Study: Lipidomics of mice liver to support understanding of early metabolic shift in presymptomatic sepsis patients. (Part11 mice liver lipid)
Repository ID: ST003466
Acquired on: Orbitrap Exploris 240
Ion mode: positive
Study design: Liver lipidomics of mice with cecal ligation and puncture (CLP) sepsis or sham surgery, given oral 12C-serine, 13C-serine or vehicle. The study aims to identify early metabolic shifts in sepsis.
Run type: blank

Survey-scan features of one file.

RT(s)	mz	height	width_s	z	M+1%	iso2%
1096	796.583	7.1e4	20	-	-	-
1096	1024.621	6.1e4	57	-	-	-
1096	856.969	5.9e4	8	-	-	-
1096	346.881	5.7e4	36	-	-	-
1096	673.414	5.4e4	11	-	-	-
1096	578.939	5.4e4	5	-	-	-
1096	500.321	4.6e4	3	-	-	-
1097	660.489	1.2e5	261	-	-	-
1097	1091.744	6.2e4	61	-	-	-
1097	848.627	6.0e4	12	-	-	-
1097	793.582	5.2e4	7	-	-	-
1097	665.461	4.7e4	6	-	-	-
1097	745.879	4.5e4	12	-	-	-
1098	789.080	8.5e4	6	-	-	-
1098	818.275	8.2e4	9	-	-	-
1098	775.565	8.2e4	26	-	-	-
1098	377.326	8.1e4	278	-	-	-
1098	837.621	6.6e4	6	-	-	-
1098	534.283	6.0e4	56	-	-	-
1098	835.616	5.9e4	16	-	-	-
1098	267.132	5.8e4	10	-	-	-
1098	311.929	5.2e4	22	-	-	-
1098	699.515	5.1e4	5	-	-	-
1098	372.184	5.1e4	80	-	-	-
1098	909.555	5.1e4	12	-	-	-
1098	579.361	4.9e4	6	-	-	-
1098	498.400	4.8e4	5	-	-	-
1098	979.764	4.6e4	18	-	-	-
1098	760.226	1.1e5	23	-	-	-
1098	875.319	6.4e4	10	-	-	-
1098	615.454	5.9e4	5	-	-	-
1098	541.450	5.6e4	7	-	-	-
1098	785.576	5.5e4	6	-	-	-
1098	458.332	4.8e4	9	-	-	-
1098	406.389	4.7e4	31	-	-	-
1099	731.036	8.3e4	14	-	-	-
1099	933.693	7.7e4	54	-	-	-
1099	825.603	6.5e4	9	-	-	-
1099	991.733	6.0e4	19	-	-	-
1099	768.564	6.0e4	5	-	-	-
1099	1034.824	6.0e4	43	-	-	-
1099	603.453	5.9e4	6	-	-	-
1099	691.506	5.5e4	5	-	-	-
1099	833.607	5.2e4	5	-	-	-
1100	755.552	8.5e4	5	-	-	-
1100	779.573	7.1e4	5	-	-	-
1100	888.651	4.9e4	5	-	-	-
1100	776.573	8.8e4	14	-	-	-
1100	855.971	8.7e4	10	-	-	-
1100	794.581	8.1e4	5	-	-	-
1100	1130.336	7.3e4	9	-	-	-
1100	659.481	7.1e4	27	-	-	-
1100	763.067	6.2e4	7	-	-	-
1100	595.372	6.0e4	6	-	-	-
1100	775.689	5.6e4	7	-	-	-
1100	847.619	5.5e4	9	-	-	-
1101	772.568	1.1e5	22	-	-	-
1101	746.559	7.2e4	22	-	-	-
1101	477.301	5.9e4	11	-	-	-
1101	261.131	5.4e4	6	-	-	-
1101	549.918	5.2e4	9	-	-	-
1101	798.927	4.9e4	8	-	-	-
1102	898.168	1.4e5	35	-	-	-
1102	760.057	6.5e4	6	-	-	-
1102	767.064	5.6e4	4	-	-	-
1102	422.882	5.5e4	6	-	-	-
1102	741.546	5.3e4	3	-	-	-
1102	485.388	4.6e4	24	-	-	-
1102	653.408	4.6e4	4	-	-	-
1102	1048.802	7.5e4	153	-	-	-
1102	1021.701	6.2e4	26	-	-	-
1102	624.847	5.9e4	67	-	-	-
1102	608.385	5.6e4	42	-	-	-
1102	280.890	4.8e4	6	-	-	-
1103	714.527	8.9e4	13	-	-	-
1103	658.479	6.3e4	7	-	-	-
1103	876.531	6.2e4	14	-	-	-
1103	494.442	5.3e4	10	-	-	-
1103	732.445	5.2e4	10	-	-	-
1103	529.414	4.8e4	9	-	-	-
1104	760.549	8.1e4	28	-	-	-
1104	794.081	7.4e4	13	-	-	-
1104	728.658	5.7e4	11	-	-	-
1104	865.530	4.6e4	12	-	-	-
1104	745.547	1.1e5	20	-	-	-
1104	755.223	9.2e4	7	-	-	-
1104	685.205	7.0e4	116	-	-	-
1104	414.231	5.9e4	6	-	-	-
1104	413.266	5.9e4	40	-	-	-
1104	743.677	5.4e4	5	-	-	-
1104	224.956	4.8e4	8	-	-	-
1104	412.853	4.8e4	49	-	-	-
1105	687.507	1.2e5	11	-	-	-
1105	753.560	1.2e5	24	-	-	-
1105	806.592	1.1e5	5	-	-	-
1105	513.322	6.8e4	28	-	-	-
1105	1014.751	6.5e4	11	-	-	-
1105	710.520	6.2e4	4	-	-	-
1105	733.800	5.2e4	6	-	-	-
1106	778.583	1.1e5	70	-	-	-
